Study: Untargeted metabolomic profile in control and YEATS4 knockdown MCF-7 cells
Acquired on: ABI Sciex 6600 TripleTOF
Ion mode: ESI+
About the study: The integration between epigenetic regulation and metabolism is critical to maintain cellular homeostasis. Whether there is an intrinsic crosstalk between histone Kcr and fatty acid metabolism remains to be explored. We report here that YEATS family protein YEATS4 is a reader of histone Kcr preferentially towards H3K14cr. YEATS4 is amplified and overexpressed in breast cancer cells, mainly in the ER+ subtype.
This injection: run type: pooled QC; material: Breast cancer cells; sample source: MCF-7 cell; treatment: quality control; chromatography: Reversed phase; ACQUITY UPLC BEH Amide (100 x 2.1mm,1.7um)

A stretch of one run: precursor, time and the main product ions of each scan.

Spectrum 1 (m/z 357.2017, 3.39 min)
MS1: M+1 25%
mz,intensity
59.0631,28
72.0831,100
89.1096,69
137.0507,13

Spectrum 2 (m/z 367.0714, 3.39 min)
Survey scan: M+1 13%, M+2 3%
mz,intensity
72.0855,3
89.1110,3
98.9775,13
99.0936,16
137.0475,27
174.9960,9
176.1449,3
235.0193,100
240.9750,3
253.0293,3

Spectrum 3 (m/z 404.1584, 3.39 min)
mz,intensity
136.0637,56
137.0491,100
159.0288,2
179.0403,2
184.0735,2
235.0215,5

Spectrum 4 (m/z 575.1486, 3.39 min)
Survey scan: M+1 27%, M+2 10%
mz,intensity
175.0071,8
307.0556,100

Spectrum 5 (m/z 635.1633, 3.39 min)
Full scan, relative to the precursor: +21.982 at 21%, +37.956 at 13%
mz,intensity
161.1377,3
168.0318,3
175.0146,3
177.1237,3
184.0297,3
203.1835,3
204.2306,3
215.7997,3
235.0236,38
235.9380,3
247.0161,3
253.0248,3
307.0581,100
311.0407,14
367.0779,40
379.0647,5
385.0890,5
439.0912,5
443.0935,32
472.9225,5
503.0483,5
575.1174,5

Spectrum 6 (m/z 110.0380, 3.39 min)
mz,intensity
42.0387,43
42.9226,43
43.9685,43
45.9405,43
52.0798,43
53.8955,43
54.9312,43
55.0322,50
55.9188,43
56.0524,50
57.9901,50
60.9519,43
62.9350,43
66.0167,43
66.9897,43
69.9044,43
74.0762,100
77.0422,50
82.0465,50
83.0667,50
91.8904,50
101.9752,100

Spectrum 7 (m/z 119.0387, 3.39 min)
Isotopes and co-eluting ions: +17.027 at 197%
mz,intensity
40.0180,50
40.9488,21
42.0369,25
43.0406,25
44.0514,25
46.0234,21
46.9269,21
47.9237,21
50.9611,21
51.9510,25
52.9873,21
54.9176,21
55.0468,21
55.9209,25
56.0545,21
58.0651,25
59.0501,25
65.0179,100
67.0299,50
80.0311,25
92.0252,75
119.0424,50

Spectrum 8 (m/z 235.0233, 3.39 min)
mz,intensity
41.0001,5
45.0344,5
55.0302,41
56.9683,5
58.9929,5
67.0322,14
80.9591,5
82.0401,14
84.0881,5
86.0975,5
92.0292,5
94.0449,24
95.0301,5
98.9775,10
101.0647,5
110.0377,60
111.0484,10
112.0488,5
116.9965,5
119.0378,100
120.0242,5
137.0507,54

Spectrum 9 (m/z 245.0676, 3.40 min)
mz,intensity
48.0561,3
58.9983,6
65.0179,3
68.0498,3
80.0500,14
84.0430,3
84.9642,3
86.0089,3
88.0264,3
101.0082,3
102.0149,6
102.9682,14
109.9301,3
112.0131,3
113.0372,3
114.0391,22
125.0017,6
142.0359,100
153.8889,3
156.0565,6
170.0215,3
187.9549,3

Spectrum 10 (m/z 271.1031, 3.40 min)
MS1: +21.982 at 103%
mz,intensity
70.0690,2
73.0276,3
99.9278,2
133.0511,2
137.0491,100
138.0512,19
139.0537,34
142.0376,3
254.1259,2

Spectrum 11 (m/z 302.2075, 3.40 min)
mz,intensity
41.0388,2
43.0572,2
44.0468,2
57.0702,2
59.0642,2
62.0618,9
67.0541,5
81.0717,9
84.0843,5
85.0665,5
98.9789,5
102.0959,100
102.9711,5
123.1201,45
128.1099,7
134.0760,5
137.0557,7
138.0529,5
139.0553,5
180.0063,5
197.9709,5
302.2112,9

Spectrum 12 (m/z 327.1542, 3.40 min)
mz,intensity
42.0342,6
59.0620,100
98.9859,3
137.0507,4

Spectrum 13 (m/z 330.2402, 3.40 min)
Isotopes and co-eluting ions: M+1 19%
mz,intensity
59.0631,90
60.0588,19
67.0541,10
75.9066,5
85.0315,100
91.0557,5
92.9402,5
98.9873,24
109.1109,5
113.0641,5
127.1144,15
133.1030,10
137.0524,19
139.9218,5
142.9032,5
144.1103,5
145.0516,5
149.0358,5
151.1104,10
253.1500,10
282.9963,10
330.2396,15

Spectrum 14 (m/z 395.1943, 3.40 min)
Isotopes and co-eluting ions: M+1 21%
mz,intensity
85.0782,10
110.0745,5
127.1018,100

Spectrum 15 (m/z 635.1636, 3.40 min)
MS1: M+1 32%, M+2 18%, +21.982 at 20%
mz,intensity
61.9533,5
70.0478,5
73.0349,5
85.0769,16
86.0336,5
89.9980,5
103.0167,5
110.0686,5
127.1018,100
152.8499,5
195.8725,10
235.0258,82
245.1180,5
259.9932,5
273.1446,5
276.0416,5
307.0532,10
311.0407,31
367.0699,74
443.0935,21
461.1024,10
503.0483,10

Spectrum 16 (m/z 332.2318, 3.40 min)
mz,intensity
70.0679,4
72.0844,4
86.1015,4
98.9874,4
137.1068,4
159.0324,100
291.0798,8

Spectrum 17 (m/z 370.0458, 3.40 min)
mz,intensity
57.0702,24
59.0599,12
60.0566,12
61.0408,37
78.8912,24
86.0871,12
92.0117,12
101.1128,12
102.0689,100
137.0508,93
147.0830,12
152.8812,12
154.1140,12
159.0324,49
165.2038,12
174.9924,12
196.9914,12
197.2124,12
213.0976,24
235.0302,12
264.0700,24
306.8564,24

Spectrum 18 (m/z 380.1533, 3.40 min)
mz,intensity
40.9749,8
43.9452,8
56.9143,8
59.0577,8
83.0463,8
111.0543,8
112.0637,100
127.0765,8
136.0884,8
137.0475,50
180.9958,8
194.0947,8
205.0047,8
211.0551,8
224.1684,8
237.9934,8
249.0636,8
256.9770,73
274.0304,8
275.0666,8
338.9673,8
348.2988,8

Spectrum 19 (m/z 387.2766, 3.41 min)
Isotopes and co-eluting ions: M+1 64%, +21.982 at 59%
mz,intensity
72.0808,100
78.9049,25
79.9218,25
86.0976,75
105.0695,25
112.0667,50
113.9296,25
119.0685,25
136.0654,25
137.0492,50
159.0395,25
165.8258,25
167.8571,25
171.1523,100
185.1716,25
189.1302,75
191.1145,25
196.9599,25
199.1473,75
203.8974,25
213.9766,50
279.1255,50

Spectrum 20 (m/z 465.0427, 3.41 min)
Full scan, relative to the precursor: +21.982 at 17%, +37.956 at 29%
mz,intensity
72.0856,33
86.1015,67
88.9028,33
115.8986,33
118.0066,33
119.8596,33
159.0360,33
182.9105,33
185.1563,33
189.8169,33
193.7816,33
194.0966,33
197.1749,33
199.1572,67
209.1484,33
213.1140,33
217.1066,33
221.1738,33
222.2493,33
247.1223,33
265.9965,33
333.0063,100

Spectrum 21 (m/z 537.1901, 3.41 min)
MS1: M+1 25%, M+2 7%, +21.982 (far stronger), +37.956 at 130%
mz,intensity
137.0508,100
269.0952,6
282.0587,3

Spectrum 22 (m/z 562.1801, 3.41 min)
mz,intensity
54.9510,10
72.9268,10
89.0646,20
137.0475,100
141.0045,10
148.8438,10
151.0517,10
159.0342,30
160.0354,10
161.0468,20
221.0003,10
224.0338,10
228.0780,10
258.1837,10
261.7525,10
269.0421,10
282.0587,10
291.0870,20
292.0877,30
293.0805,63
293.3019,10
294.0943,50

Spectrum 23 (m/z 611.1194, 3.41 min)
mz,intensity
111.9313,33
120.0858,33
136.8304,16
140.8643,16
141.8954,16
148.0664,16
221.0943,33
246.1556,33
276.1468,49
311.0384,65
338.1630,33
343.0261,49
347.0279,33
355.0933,65
356.0817,65
372.1143,33
376.1974,33
393.2288,49
439.1061,33
443.0938,100
479.0796,33
611.1198,33

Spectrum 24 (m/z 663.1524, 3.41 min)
mz,intensity
46.9635,33
85.0886,33
86.9617,33
131.8269,33
136.8584,33
140.0532,33
159.0360,67
197.9374,33
204.0741,33
206.1371,33
276.1212,33
285.2896,33
288.9832,33
291.0798,100
311.0458,33
313.0791,33
314.7324,33
331.9608,33
332.8371,33
520.0471,67
551.3483,100
607.4288,67

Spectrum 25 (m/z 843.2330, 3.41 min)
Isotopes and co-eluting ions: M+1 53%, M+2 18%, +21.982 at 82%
mz,intensity
44.0253,17
74.9582,17
78.9386,17
227.9995,17
276.8245,17
313.8455,17
334.9686,17
381.6606,17
404.0822,17
423.2000,17
432.2683,17
439.0826,17
443.0908,51
477.3063,17
549.0770,17
575.1413,17
589.8242,17
607.4185,17
643.1689,17
649.7758,17
711.1963,51
843.2343,100

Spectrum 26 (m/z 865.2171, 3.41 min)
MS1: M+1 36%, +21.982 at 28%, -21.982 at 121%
mz,intensity
40.0002,50
156.1444,50
185.0435,50
197.9393,50
238.8093,50
243.8042,50
247.0627,50
276.2216,50
306.3765,50
331.2366,50
336.1451,50
351.7353,50
357.1353,50
380.1630,50
420.8210,50
449.3428,50
466.2897,50
494.5802,50
495.2868,50
532.7607,50
680.5939,100
843.2709,100

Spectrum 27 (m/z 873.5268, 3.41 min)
mz,intensity
178.7979,5
179.9008,5
190.9474,5
200.1203,5
206.7671,5
214.1843,5
286.8109,5
309.0118,5
311.2789,5
432.0229,5
447.7237,5
475.2024,5
479.0211,5
489.1631,5
499.6815,5
521.8016,5
538.1982,5
547.4941,100
548.2672,5
553.4821,5
555.0438,5
815.6074,9

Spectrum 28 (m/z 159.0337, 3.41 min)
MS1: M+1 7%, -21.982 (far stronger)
mz,intensity
41.0451,9
42.0369,9
45.0495,9
46.9635,9
48.9488,9
50.9180,9
53.9730,9
54.9906,22
56.0377,9
56.9652,11
59.0534,11
66.9184,9
70.0243,9
71.0524,9
71.9568,22
72.0856,9
76.9288,22
89.0248,11
95.0644,11
98.9776,100
115.9077,11
141.1080,11

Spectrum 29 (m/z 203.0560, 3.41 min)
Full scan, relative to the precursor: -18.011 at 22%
mz,intensity
54.9854,6
58.9973,54
60.9914,6
76.0230,6
78.9648,6
82.9989,12
83.9774,6
84.9953,6
86.9945,41
88.0265,6
89.9354,6
92.8643,6
100.0248,100
101.0097,12
101.9497,6
105.0393,6
110.9936,6
116.0212,24
117.9974,12
125.0206,6
130.0739,6
134.0012,6

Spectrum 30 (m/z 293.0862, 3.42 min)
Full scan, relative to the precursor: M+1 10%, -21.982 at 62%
mz,intensity
57.0660,13
65.0179,13
98.9664,13
108.0113,13
113.9701,13
116.0166,13
152.1991,13
155.9987,13
159.0307,100
160.0389,54
161.0379,40
179.0141,13
188.1978,12
189.0935,12
194.2259,12
196.8238,12
214.9460,13
233.0007,13
239.8616,13
262.9431,13
266.3266,13
272.0008,13

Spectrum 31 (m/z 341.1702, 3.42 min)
mz,intensity
46.0664,5
56.0482,5
61.0562,5
65.9813,3
73.0781,100
85.0445,3
95.0672,3
97.0312,3
98.9818,3
100.9730,5
127.1034,3
134.1314,3
136.0704,3
154.9351,3
160.0354,3
165.0575,3
165.1731,3
172.9478,5
196.9500,8
214.9604,21
256.9770,5
258.9860,5

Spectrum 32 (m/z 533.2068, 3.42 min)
mz,intensity
73.0781,5
108.0127,5
112.0444,11
123.9277,5
136.0654,21
137.0492,11
157.0678,5
159.9856,5
192.8456,5
217.0900,16
220.9732,5
227.8998,5
235.0992,16
247.0914,11
265.1147,100
266.2119,5
276.9976,5
280.9481,5
283.1076,5
304.0367,5
411.0903,5
435.4062,5

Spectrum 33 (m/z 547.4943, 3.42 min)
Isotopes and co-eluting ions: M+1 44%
mz,intensity
121.1245,15
136.0638,15
137.1380,15
153.1316,15
187.9280,15
217.0900,29
237.2287,44
247.0914,15
257.8925,29
265.1239,15
279.1020,15
295.7234,15
326.9662,15
341.1104,15
355.2548,15
415.0090,15
422.8878,15
439.3653,15
487.0146,15
488.0324,15
545.7592,15
547.4974,100

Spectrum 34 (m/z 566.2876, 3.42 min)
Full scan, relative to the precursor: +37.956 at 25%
mz,intensity
80.9984,20
84.0444,20
101.0690,20
120.0843,100
136.0867,20
139.8471,20
165.1099,40
168.9129,20
183.1177,20
220.8416,20
228.1438,60
229.1256,40
246.1578,40
276.1445,100
291.0726,20
321.1500,20
332.9858,20
338.1708,40
344.9889,20
376.2137,40
393.2260,40
547.5073,40

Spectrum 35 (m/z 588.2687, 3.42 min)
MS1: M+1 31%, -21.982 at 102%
mz,intensity
57.0437,7
120.0735,7
123.9011,7
162.8621,7
185.1850,7
228.1311,7
246.1556,14
276.1515,14
291.0774,7
313.2905,7
320.2817,7
332.9884,14
393.2149,7
395.9955,7
436.0341,7
437.1264,7
465.0372,7
489.2004,28
524.1188,14
528.0676,7
533.0592,7
588.2688,100

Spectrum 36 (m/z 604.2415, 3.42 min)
mz,intensity
60.0610,14
61.0013,12
187.1812,14
220.2238,14
263.1755,28
265.2658,14
298.9950,14
335.2799,14
336.0961,14
343.2760,14
373.1995,14
402.2340,14
410.1448,14
439.8751,12
440.2141,12
441.7487,12
467.9785,14
489.2253,14
563.2787,28
588.2927,28
593.4510,14
604.2465,100

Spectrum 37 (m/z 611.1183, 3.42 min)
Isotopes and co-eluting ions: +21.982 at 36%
mz,intensity
89.0646,20
165.2038,40
215.8824,20
221.0818,20
222.0985,60
224.7875,20
229.1235,20
247.7966,20
276.1515,40
281.0518,40
282.0610,20
287.6969,20
288.9283,20
291.0630,20
311.0409,60
355.0800,60
356.0923,100
393.2400,60
415.0491,80
443.1026,40
479.0765,80
611.1198,60

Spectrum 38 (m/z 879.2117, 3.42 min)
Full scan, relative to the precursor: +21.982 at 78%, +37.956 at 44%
mz,intensity
62.0850,33
129.0198,33
196.0123,33
203.8272,33
263.0775,33
305.9093,33
311.0458,33
321.0039,33
358.0363,33
373.3787,33
403.7659,33
411.0304,33
443.0908,33
479.0796,33
520.2586,33
577.1518,33
579.1252,33
587.3727,33
606.1791,33
611.1268,100
632.6906,33
843.2220,67

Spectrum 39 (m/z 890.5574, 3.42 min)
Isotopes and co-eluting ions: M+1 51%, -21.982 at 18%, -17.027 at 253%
mz,intensity
76.9904,11
77.9937,11
125.1322,11
237.0187,11
284.7677,11
358.0496,11
406.4644,11
454.3975,11
547.4941,100
557.2676,11
564.5135,11
570.0599,11
611.1268,11
612.7086,11
649.5538,11
699.7145,11
708.9381,11
722.1180,11
765.2214,11
785.0153,11
803.4677,11
805.1257,11

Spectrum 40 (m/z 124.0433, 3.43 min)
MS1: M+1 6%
mz,intensity
42.0351,27
53.0395,13
78.0359,98
79.0434,6
80.0525,100
106.0353,5
124.0434,39

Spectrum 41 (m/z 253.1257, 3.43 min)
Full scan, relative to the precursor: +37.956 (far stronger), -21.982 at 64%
mz,intensity
51.0263,9
52.0189,9
53.0426,9
65.0065,9
70.0607,9
78.0371,94
79.0472,9
80.0525,100
81.0717,18
82.0528,9
96.0480,9
98.8545,9
102.0632,9
106.0310,18
111.0053,27
113.0925,9
124.0434,55
141.0577,9
152.0949,9
175.8819,9
179.1004,9
180.0873,9

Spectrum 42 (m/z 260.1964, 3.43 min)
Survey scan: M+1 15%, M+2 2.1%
mz,intensity
60.0827,5
85.0315,100
98.9775,10
99.0824,2

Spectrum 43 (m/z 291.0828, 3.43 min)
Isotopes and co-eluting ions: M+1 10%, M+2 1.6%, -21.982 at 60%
mz,intensity
159.0323,100

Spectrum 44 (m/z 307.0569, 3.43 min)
mz,intensity
42.9355,3
74.9241,3
76.0658,3
89.8980,3
98.9789,3
100.0162,3
154.9401,3
159.0358,100
175.0108,24
181.0259,3
183.9724,3
191.8416,3
198.7684,3
200.1698,3
221.2132,3
225.0148,13
243.9048,3
244.9815,3
247.9136,3
290.1212,3
299.7485,3
303.9726,3

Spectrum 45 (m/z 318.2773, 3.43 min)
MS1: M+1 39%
mz,intensity
88.0673,18
98.9775,18
102.0930,18
107.9206,18
117.0345,18
137.0852,18
147.0846,18
148.0902,35
212.2530,18
214.9807,15
216.1259,15
216.9490,15
219.1508,15
221.7821,15
231.1721,18
247.0999,18
256.9812,18
257.9757,18
262.9929,18
289.7120,18
300.2694,88
318.2749,100

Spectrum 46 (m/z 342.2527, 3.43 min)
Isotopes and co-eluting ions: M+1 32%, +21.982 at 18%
mz,intensity
52.9750,11
56.0502,11
57.9120,11
59.0512,11
70.0666,73
70.9753,11
73.0769,46
74.0980,100
86.0988,23
98.9747,34
135.1259,11
137.0490,97
140.0747,11
155.9775,11
183.1555,57
191.9409,11
198.9825,23
229.1721,23
240.9988,57
259.0083,23
270.9955,23
318.2774,23

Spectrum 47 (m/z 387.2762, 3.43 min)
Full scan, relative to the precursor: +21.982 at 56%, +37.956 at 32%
mz,intensity
59.0620,50
67.9385,50
68.9523,50
70.0666,50
72.0807,100
86.1014,100
95.0849,50
101.0209,50
109.8843,50
112.0428,50
115.0437,50
119.0638,50
123.0437,50
136.0686,100
137.0474,100
137.9207,50
157.1310,50
171.1577,100
189.1416,50
199.1491,50
212.7836,50
247.1044,100

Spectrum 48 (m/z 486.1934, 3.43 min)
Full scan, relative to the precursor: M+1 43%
mz,intensity
52.9096,11
79.9808,11
81.1046,11
81.9866,11
89.0963,11
102.0291,11
107.0871,11
115.0980,11
136.8533,11
137.0523,32
145.0802,100
174.9122,11
185.1026,11
188.0010,11
199.1491,11
217.1063,11
218.1097,80
256.1348,11
261.7386,11
272.8425,11
291.0699,11
346.9333,11

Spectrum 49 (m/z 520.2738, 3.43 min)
mz,intensity
57.9847,5
63.9087,5
89.0605,9
138.0561,5
145.0921,5
177.1254,5
194.1689,5
202.1750,5
207.1834,5
209.0852,5
218.1035,9
245.9481,5
252.1759,100
257.1524,5
260.9707,5
301.9643,5
310.9513,5
319.3263,5
331.1620,5
336.7763,5
345.7380,5
366.3834,5

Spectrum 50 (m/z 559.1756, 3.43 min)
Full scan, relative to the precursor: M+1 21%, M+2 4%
mz,intensity
159.0323,30
291.0819,100

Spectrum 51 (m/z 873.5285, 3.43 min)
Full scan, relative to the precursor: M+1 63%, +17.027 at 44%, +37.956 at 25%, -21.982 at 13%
mz,intensity
159.0323,30
291.0819,100
547.4935,14

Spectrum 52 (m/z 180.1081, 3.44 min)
mz,intensity
45.0344,10
56.9683,10
59.0825,5
80.0512,15
81.9637,5
93.0621,20
101.9326,5
106.0672,5
107.0551,5
108.0827,100
120.0872,10
121.0888,15
128.0430,5
128.8697,5
133.0511,5
134.0987,15
135.1063,10
137.1082,5
138.9940,5
164.0730,10
165.0862,10
180.1118,53

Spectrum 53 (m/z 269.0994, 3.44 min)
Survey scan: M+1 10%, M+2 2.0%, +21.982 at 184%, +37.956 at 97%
mz,intensity
137.0507,100

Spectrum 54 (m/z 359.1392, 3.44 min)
mz,intensity
137.0507,100
359.1376,2

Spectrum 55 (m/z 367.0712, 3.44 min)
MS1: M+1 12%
mz,intensity
59.0695,7
82.0668,7
98.9789,46
99.0950,20
112.8998,7
125.9745,7
127.1080,7
137.0474,100
146.1418,7
153.1731,7
174.9977,72
175.8559,7
176.1542,13
178.0919,7
190.0569,7
193.0777,7
221.9852,7
235.0170,100
238.1774,7
244.0475,7
244.1661,13
246.9785,7

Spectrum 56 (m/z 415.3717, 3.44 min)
mz,intensity
59.0641,16
93.8977,16
94.0149,16
98.9789,16
115.0950,16
130.0690,16
137.0474,79
138.0561,16
147.1153,16
232.1239,16
235.0278,31
244.1595,16
256.9767,100
257.9734,16
274.9824,16
281.1151,16
283.1333,16
284.1416,16
295.2061,16
298.6934,16
305.2825,16
312.7257,16

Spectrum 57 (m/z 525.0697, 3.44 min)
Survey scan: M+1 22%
mz,intensity
52.0077,25
61.9732,25
69.8856,25
156.0582,25
200.0525,25
212.1342,25
256.9857,25
257.0961,25
267.2905,25
290.9836,25
324.1587,25
332.9957,100
343.3277,25
351.0052,50
379.9242,25
389.3143,25
392.9692,25
398.8752,25
403.8784,25
405.0316,25
415.2777,25
465.0336,75

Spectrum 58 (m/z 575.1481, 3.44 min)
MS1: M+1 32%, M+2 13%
mz,intensity
95.0863,2
121.1058,2
175.0070,7
237.2306,2
265.2586,2
307.0555,100

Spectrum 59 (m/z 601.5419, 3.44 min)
mz,intensity
69.0738,40
135.1243,20
137.9950,20
147.1187,20
152.9054,20
158.9419,20
160.1081,20
162.0523,20
181.1450,20
192.9937,20
224.9158,40
230.1667,40
261.0161,20
263.9441,20
265.2609,20
273.1281,20
276.2096,20
277.0627,20
285.1232,20
307.0530,100
358.0438,40
575.5215,80

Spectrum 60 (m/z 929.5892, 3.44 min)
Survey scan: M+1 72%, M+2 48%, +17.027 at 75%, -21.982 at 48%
mz,intensity
214.8901,33
221.2822,33
223.7938,33
224.2334,33
232.2481,33
239.7830,33
249.0279,33
253.0381,33
259.2730,33
261.9319,33
265.1328,33
266.0924,33
279.9804,33
385.1743,33
394.6705,67
413.6640,67
449.9353,67
549.1851,67
603.5620,100
790.5881,67
831.7763,67
911.8757,67

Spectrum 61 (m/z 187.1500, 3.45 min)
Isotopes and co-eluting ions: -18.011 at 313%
mz,intensity
40.0331,50
43.0452,50
56.0534,100
83.0654,50
84.0765,50
85.8929,43
88.0238,100
89.0393,50
102.9982,50
116.0181,43
123.9371,43
124.8776,43
127.0226,43
127.9620,43
128.0669,43
128.9208,43
132.8761,43
134.1785,43
134.8631,100
135.9015,43
158.9686,50
170.0729,50

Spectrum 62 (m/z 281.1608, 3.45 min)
mz,intensity
46.0673,20
55.0562,40
72.0831,60
98.9859,20
112.0428,20
115.1478,20
136.0670,60
137.8201,20
142.8864,20
147.1051,20
149.0324,40
150.0309,100
151.0344,40
152.0829,20
152.9090,20
154.9297,20
165.0629,40
170.9225,20
180.9768,40
194.1024,20
194.9198,20
198.9826,80

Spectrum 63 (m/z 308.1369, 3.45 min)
mz,intensity
46.0635,67
101.0605,33
114.0391,33
126.1355,33
130.9891,33
132.0609,33
136.0670,67
142.0343,100
145.0939,33
146.9194,33
149.1268,33
153.8889,33
170.0380,33
176.0014,33
192.1260,33
198.9846,33
206.1228,33
208.2245,33
210.0904,33
212.9129,33
214.9067,33
226.0196,67
